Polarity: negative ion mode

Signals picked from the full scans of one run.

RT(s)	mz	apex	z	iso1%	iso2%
356	519.319	1.4e2	-	-	-
356	671.182	1.1e2	-	-	-
357	717.182	3.1e2	1	45	48
357	589.267	2.8e2	1	42	14
357	716.183	1.9e2	-	-	-
357	760.158	1.8e2	-	-	-
357	603.272	1.6e2	1	56	-
357	1293.500	1.5e2	-	-	-
357	757.160	1.4e2	1	65	-
357	1265.541	1.4e2	-	-	-
357	1263.540	1.2e2	-	-	-
357	665.248	1.1e2	-	-	-
357	627.192	1.0e2	-	-	-
357	466.203	9.3e1	-	-	-
357	701.186	7.8e1	1	63	-
357	689.183	7.8e1	-	-	-
357	1205.490	7.3e1	-	-	-
357	742.151	6.3e1	-	-	-
358	617.265	8.0e3	1	29	8
358	573.273	2.8e3	1	41	-
358	1235.542	1.4e3	1	75	35
358	633.260	7.9e2	1	44	-
358	571.258	7.2e2	1	39	-
358	673.188	5.7e2	-	-	-
358	1251.539	3.2e2	1	69	-
358	1189.538	2.9e2	-	-	-
358	1279.526	2.3e2	1	76	-
358	761.161	2.3e2	1	74	98
358	1249.527	1.4e2	1	77	-
358	587.252	1.3e2	-	-	-
358	605.261	1.1e2	-	-	-
358	665.257	1.0e2	-	-	-
358	672.195	9.3e1	-	-	-
358	1296.523	8.9e1	-	-	-
358	599.256	8.3e1	-	-	-
358	1160.469	6.8e1	-	-	-
358	521.336	6.7e1	-	-	-
359	1105.400	4.1e2	-	-	-
359	821.332	4.0e2	1	42	-
359	527.182	2.8e2	1	36	-
